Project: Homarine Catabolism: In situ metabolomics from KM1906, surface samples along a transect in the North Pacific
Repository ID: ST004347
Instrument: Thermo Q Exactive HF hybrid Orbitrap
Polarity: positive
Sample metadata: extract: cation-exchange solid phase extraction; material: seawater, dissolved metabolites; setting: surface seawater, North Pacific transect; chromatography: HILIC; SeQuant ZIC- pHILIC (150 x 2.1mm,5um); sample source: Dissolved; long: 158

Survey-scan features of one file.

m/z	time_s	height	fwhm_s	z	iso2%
334.090	721	2.4e4	37	-	-
300.977	721	2.3e4	98	-	-
374.854	721	2.1e4	43	-	-
318.896	721	2.1e4	11	-	-
413.872	721	2.0e4	42	-	-
460.855	721	1.6e4	21	-	-
80.949	721	1.6e4	34	-	-
304.176	721	1.5e4	8	-	-
138.092	721	1.5e4	11	-	-
144.081	721	1.5e4	29	-	-
216.160	721	1.4e4	12	-	-
447.348	721	1.4e4	7	-	-
302.882	721	1.4e4	24	-	-
279.903	722	4.1e4	94	-	-
280.900	722	3.3e4	50	-	-
192.024	722	3.0e4	12	-	-
116.053	722	1.7e4	34	-	-
171.960	722	1.5e4	26	-	-
183.102	723	1.6e4	15	-	-
380.859	724	2.7e4	28	-	-
392.961	725	1.9e4	50	-	-
198.950	725	1.8e4	12	-	-
129.957	725	1.7e4	63	-	-
164.982	725	1.4e4	18	-	-
398.913	726	2.5e4	121	-	-
375.888	727	2.9e4	46	-	-
115.087	727	1.6e4	64	-	-
126.053	727	1.6e4	48	-	-
476.892	727	1.6e4	22	-	-
142.948	727	1.6e4	64	-	-
115.051	727	1.5e4	16	-	-
313.984	727	1.4e4	28	-	-
275.928	728	5.1e4	91	-	-
315.921	728	4.3e4	51	-	-
180.049	728	1.8e4	21	-	-
143.011	728	1.6e4	38	-	-
333.056	728	1.4e4	36	-	-
422.870	729	3.0e4	40	-	-
457.880	729	2.2e4	25	-	-
357.099	729	1.8e4	65	-	-
178.009	729	1.8e4	15	-	-
482.837	729	1.7e4	10	-	-
126.092	729	1.5e4	27	-	-
60.058	730	5.4e4	91	-	-
122.007	730	3.0e4	42	-	-
120.973	730	2.1e4	20	-	-
183.975	730	1.7e4	33	-	-
256.059	730	1.5e4	6	-	-
202.144	730	1.4e4	12	-	-
316.955	731	2.8e4	86	-	-
136.076	731	1.8e4	28	-	-
202.934	731	1.8e4	12	-	-
502.881	731	1.6e4	7	-	-
230.175	731	1.4e4	23	-	-
78.956	732	3.6e4	55	-	-
268.894	732	2.5e4	36	-	-
134.045	732	2.3e4	21	-	-
176.103	732	1.7e4	18	-	-
274.894	733	3.3e4	56	-	-
181.012	733	2.7e4	65	-	-
179.011	733	1.5e4	23	-	-
314.887	734	2.1e4	46	-	-
204.931	735	2.0e4	18	-	-
304.937	735	1.9e4	7	-	-
159.065	735	1.6e4	41	-	-
219.936	735	1.6e4	33	-	-
319.930	735	1.5e4	14	-	-
479.865	736	2.2e4	10	-	-
212.033	736	1.6e4	7	-	-
299.943	736	1.5e4	45	-	-
137.057	737	2.4e4	15	-	-
144.081	737	2.2e4	13	-	-
252.046	737	2.1e4	67	-	-
143.107	737	1.9e4	11	-	-
480.863	737	1.9e4	13	-	-
124.041	737	1.7e4	18	-	-
250.892	737	1.7e4	7	-	-
115.076	737	1.6e4	16	-	-
105.070	737	1.6e4	50	-	-
140.107	737	1.5e4	20	-	-
96.056	737	3.7e4	23	-	-
85.052	737	3.3e4	15	-	-
274.911	737	2.7e4	18	-	-
73.040	737	1.9e4	40	-	-
66.035	737	1.6e4	14	-	-
482.837	737	1.5e4	6	-	-
378.905	737	1.4e4	9	-	-
296.919	738	2.1e4	15	-	-
114.067	738	2.1e4	106	-	-
107.061	738	1.8e4	22	-	-
198.950	738	1.5e4	7	-	-
84.081	738	1.4e4	9	-	-
357.880	739	3.1e4	60	-	-
186.944	739	1.8e4	43	-	-
212.165	739	1.4e4	35	-	-
277.098	740	2.9e4	105	-	-
358.201	740	1.6e4	6	-	-
188.128	741	1.8e4	45	-	-
384.404	741	1.8e4	13	-	-
179.064	741	1.8e4	28	-	-
455.086	741	1.6e4	13	-	-
125.082	741	1.6e4	25	-	-
169.086	741	1.5e4	28	-	-
108.045	742	1.6e4	6	-	-
139.050	742	1.5e4	38	-	-
629.093	743	2.3e4	17	-	-
97.051	743	2.1e4	24	-	-
151.097	743	2.0e4	60	-	-
459.095	743	1.5e4	15	-	-
481.121	744	1.9e4	15	-	-
211.042	744	1.7e4	16	-	-
202.180	744	1.6e4	71	-	-
755.045	745	2.4e4	14	-	-
370.184	745	1.8e4	14	-	-
482.108	745	1.7e4	9	-	-
369.135	745	1.7e4	34	-	-
128.107	745	1.6e4	42	-	-
101.080	745	1.6e4	11	-	-
102.046	745	1.6e4	11	-	-
71.050	745	1.6e4	50	-	-
545.111	746	3.7e4	14	-	-
477.105	746	3.6e4	14	-	-
460.126	746	2.6e4	17	-	-
495.116	746	2.5e4	15	-	-
435.105	746	2.1e4	10	-	-
392.117	746	1.9e4	11	-	-
139.076	746	1.8e4	95	-	-
122.060	746	1.5e4	22	-	-
88.022	746	1.5e4	4	-	-
815.285	747	2.1e4	13	-	-
128.082	747	1.4e4	62	-	-
588.234	748	6.3e4	13	-	-
433.104	748	5.2e4	16	-	-
730.300	748	4.8e4	11	-	-
375.140	748	4.6e4	13	-	-
418.160	748	2.7e4	10	-	-
520.177	748	2.2e4	11	-	-
673.097	748	1.9e4	11	-	-
98.061	748	1.8e4	56	-	-
135.067	748	1.6e4	7	-	-
499.186	748	1.6e4	6	-	-
112.095	748	1.5e4	57	-	-
304.176	748	1.4e4	16	-	-
400.222	749	4.5e4	13	-	-
337.153	749	4.3e4	11	-	-
89.042	749	3.0e4	14	-	-
537.146	749	2.7e4	9	-	-
92.071	749	1.9e4	79	-	-
396.395	749	1.8e4	26	-	-
195.088	749	1.7e4	64	-	-
565.142	749	1.5e4	8	-	-
515.163	750	6.2e4	11	-	-
726.347	750	4.5e4	10	-	-
649.109	750	3.4e4	12	-	-
455.124	750	3.0e4	11	-	-
462.124	750	3.0e4	15	-	-
242.025	750	1.8e4	12	-	-
171.102	750	1.7e4	8	-	-
178.123	750	1.6e4	87	-	-
174.113	750	1.5e4	38	-	-
241.004	750	1.5e4	6	-	-
204.979	750	1.4e4	13	-	-
202.033	750	3.2e4	14	-	-
73.085	750	1.8e4	24	-	-
346.067	750	1.7e4	8	-	-
156.102	750	1.5e4	9	-	-
543.162	751	6.7e4	13	-	-
243.060	751	5.6e4	13	-	-
311.057	751	5.3e4	9	-	-
374.195	751	4.0e4	15	-	-
398.125	751	3.5e4	18	-	-
374.137	751	2.2e4	10	-	-
665.214	751	2.1e4	5	-	-
272.143	751	1.9e4	90	-	-
362.971	751	1.4e4	14	-	-
333.039	752	3.6e4	12	-	-
77.039	752	3.5e4	38	-	-
268.250	752	3.3e4	127	-	-
226.048	752	2.4e4	14	-	-
185.117	752	1.8e4	26	-	-
129.091	752	1.8e4	7	-	-
329.979	752	1.7e4	15	-	-
241.060	752	1.7e4	22	-	-
570.147	752	1.7e4	9	-	-
176.067	752	1.6e4	6	-	-
361.029	752	1.6e4	7	-	-
275.143	752	1.5e4	9	-	-
227.081	752	1.4e4	7	-	-
544.214	753	4.6e4	8	-	-
593.134	753	2.6e4	11	-	-
627.146	753	1.7e4	7	-	-
360.181	753	1.5e4	19	-	-
102.067	753	1.5e4	61	-	-
264.007	754	3.6e4	18	-	-
265.041	754	3.5e4	15	-	-
224.015	754	2.9e4	18	-	-
208.050	754	2.2e4	14	-	-
261.144	754	2.0e4	50	-	-
227.290	754	2.0e4	53	-	-
340.268	754	1.9e4	94	-	-
182.997	754	1.8e4	11	-	-
383.011	754	1.7e4	8	-	-
136.062	754	1.6e4	31	-	-
358.202	754	1.6e4	25	-	-
222.981	754	1.5e4	7	-	-
228.998	755	6.2e4	17	-	-
106.053	755	1.5e4	9	-	-
170.118	756	1.7e4	7	-	-
384.403	756	1.6e4	7	-	-
548.166	756	1.6e4	7	-	-
288.290	756	1.5e4	53	-	-
159.065	757	1.5e4	36	-	-
100.040	757	1.5e4	110	-	-
190.057	758	4.6e4	15	-	-
172.025	758	4.1e4	14	-	-
209.154	758	1.7e4	36	-	-
258.021	759	2.8e4	14	-	-
175.027	759	2.2e4	13	-	-
115.051	759	1.8e4	11	-	-
280.004	759	1.4e4	11	-	-
293.031	760	3.5e4	10	-	-
229.200	760	1.7e4	41	-	-
252.004	760	1.7e4	10	-	-
232.969	760	1.6e4	11	-	-
572.911	760	1.5e4	13	-	-
174.034	761	1.6e4	12	-	-
215.989	762	2.8e4	16	-	-
278.969	762	2.7e4	9	-	-
273.986	762	1.9e4	12	-	-
197.009	762	1.8e4	17	-	-
151.097	762	1.7e4	23	-	-
170.154	762	1.6e4	42	-	-
374.854	762	1.5e4	24	-	-
195.122	763	1.8e4	187	-	-
340.349	763	1.6e4	38	-	-
235.081	763	1.6e4	16	-	-
156.102	763	1.5e4	9	-	-
140.126	763	1.4e4	24	-	-
210.197	764	1.5e4	29	-	-
208.935	764	1.4e4	21	-	-
215.164	764	1.6e4	7	-	-
164.982	764	1.4e4	8	-	-
357.880	765	2.2e4	33	-	-
366.374	765	1.4e4	13	-	-
124.043	765	1.4e4	16	-	-
620.781	766	1.4e4	10	-	-
188.128	767	1.6e4	33	-	-
274.911	768	3.1e4	67	-	-
212.212	768	1.6e4	48	-	-
143.011	768	1.5e4	41	-	-
212.936	768	1.4e4	6	-	-
219.936	770	1.7e4	23	-	-
66.035	771	1.9e4	11	-	-
72.045	771	1.6e4	30	-	-
106.053	771	1.4e4	7	-	-
302.882	772	1.5e4	17	-	-
198.950	772	1.5e4	13	-	-
156.077	772	1.5e4	52	-	-
360.324	773	1.8e4	20	-	-
318.896	773	1.8e4	19	-	-
166.065	773	1.7e4	165	-	-
256.166	773	1.5e4	18	-	-
358.877	774	2.0e4	73	-	-
556.843	775	2.7e4	61	-	-
416.848	775	2.5e4	45	-	-
93.045	775	2.0e4	88	-	-
360.852	775	1.7e4	47	-	-
301.885	775	1.6e4	31	-	-
378.863	776	4.1e4	50	-	-
280.900	776	3.4e4	66	-	-
202.934	776	2.2e4	71	-	-
460.855	776	1.7e4	64	-	-
275.928	777	4.6e4	69	-	-
447.347	777	1.5e4	7	-	-
171.960	778	1.5e4	8	-	-
122.007	779	4.0e4	96	-	-
438.830	779	2.7e4	53	-	-
314.887	779	2.0e4	52	-	-
212.165	779	1.8e4	25	-	-
274.937	779	1.4e4	16	-	-
343.155	780	1.5e4	57	-	-
375.888	780	2.2e4	42	-	-
241.060	780	1.7e4	4	-	-
304.937	780	1.6e4	37	-	-
154.087	780	1.5e4	13	-	-
171.102	780	1.5e4	51	-	-
111.040	780	1.4e4	12	-	-
240.919	781	6.0e4	90	-	-
476.892	781	2.0e4	84	-	-
136.062	781	1.4e4	23	-	-
179.011	781	1.4e4	6	-	-
316.955	782	2.7e4	34	-	-
155.118	782	1.9e4	16	-	-
210.197	782	1.6e4	16	-	-
278.995	782	1.5e4	36	-	-
299.943	782	1.4e4	30	-	-
300.977	783	1.9e4	50	-	-
274.894	784	3.0e4	66	-	-
256.166	784	1.5e4	16	-	-
106.972	785	2.1e4	87	-	-
477.869	785	2.0e4	80	-	-
318.897	786	1.8e4	22	-	-
250.892	786	1.5e4	12	-	-
366.373	786	1.5e4	8	-	-
375.938	786	1.5e4	11	-	-
164.930	786	1.4e4	24	-	-
186.944	787	2.7e4	51	-	-
393.958	787	1.9e4	50	-	-
560.815	787	1.6e4	10	-	-
66.035	787	1.5e4	21	-	-
315.921	788	4.0e4	60	-	-
212.033	788	1.7e4	35	-	-
504.862	788	1.6e4	14	-	-
140.107	788	1.4e4	23	-	-
124.041	789	2.0e4	45	-	-
381.881	789	1.9e4	65	-	-
396.395	789	1.7e4	29	-	-
298.909	789	1.6e4	12	-	-
212.936	789	1.5e4	26	-	-
60.058	790	5.0e4	84	-	-
384.403	791	1.7e4	28	-	-
268.894	792	4.1e4	67	-	-
136.950	792	3.8e4	93	-	-
475.894	792	3.4e4	70	-	-
323.910	792	2.0e4	67	-	-
380.859	792	1.8e4	37	-	-
76.076	792	1.6e4	27	-	-
547.917	792	1.4e4	16	-	-
185.117	792	1.4e4	33	-	-
244.933	792	1.4e4	17	-	-
452.882	794	2.3e4	82	-	-
354.051	794	1.5e4	12	-	-
398.914	795	2.4e4	93	-	-
440.907	795	1.7e4	15	-	-
235.081	795	1.4e4	34	-	-
353.906	796	2.3e4	64	-	-
124.040	796	1.9e4	21	-	-
123.056	799	5.9e4	8	-	-
120.081	799	3.0e4	9	-	-
73.040	799	2.4e4	9	-	-
135.067	799	1.8e4	35	-	-
122.060	799	1.7e4	23	-	-
416.862	799	1.6e4	40	-	-
340.349	799	1.5e4	44	-	-
175.054	799	1.4e4	117	-	-
96.056	800	6.5e4	14	-	-
120.056	800	6.4e4	16	-	-
111.056	800	5.8e4	18	-	-
422.870	800	5.0e4	92	-	-
69.045	800	5.0e4	14	-	-
137.057	800	4.7e4	9	-	-
107.061	800	4.4e4	6	-	-
159.023	800	4.0e4	8	-	-
113.046	800	3.8e4	10	-	-
86.097	800	3.4e4	10	-	-
84.056	800	3.3e4	23	-	-
97.051	800	3.2e4	10	-	-
136.062	800	2.7e4	15	-	-
106.066	800	2.6e4	13	-	-
125.082	800	2.3e4	22	-	-
333.056	800	2.1e4	49	-	-
105.070	800	1.5e4	36	-	-
232.114	800	1.5e4	48	-	-
158.097	800	1.4e4	31	-	-
98.061	801	2.1e4	23	-	-
322.867	801	1.9e4	92	-	-
127.087	801	1.9e4	41	-	-
547.916	801	1.9e4	12	-	-
84.081	801	1.8e4	23	-	-
261.144	801	1.7e4	38	-	-
170.118	801	1.6e4	27	-	-
84.045	801	1.5e4	17	-	-
260.151	802	4.3e4	59	-	-
402.885	802	3.7e4	61	-	-
188.128	802	1.5e4	23	-	-
213.078	802	1.4e4	21	-	-
299.943	802	1.4e4	16	-	-
334.090	803	1.9e4	36	-	-
369.135	803	1.9e4	26	-	-
227.292	803	1.9e4	55	-	-
101.080	803	1.6e4	75	-	-
401.887	804	6.4e4	76	-	-
99.067	804	2.2e4	47	-	-
115.051	804	1.9e4	38	-	-
211.097	804	1.9e4	37	-	-
157.123	804	1.4e4	9	-	-
222.965	805	3.9e4	21	-	-
124.051	805	2.5e4	152	-	-
120.973	805	2.4e4	97	-	-
272.143	805	1.6e4	53	-	-
470.939	805	1.6e4	34	-	-
140.037	805	1.4e4	14	-	-
522.873	805	1.4e4	26	-	-
506.853	806	1.6e4	20	-	-
136.076	806	1.5e4	66	-	-
117.066	806	1.4e4	8	-	-
174.113	806	1.4e4	35	-	-
383.877	807	1.8e4	91	-	-
421.873	807	1.7e4	24	-	-
375.116	807	1.6e4	21	-	-
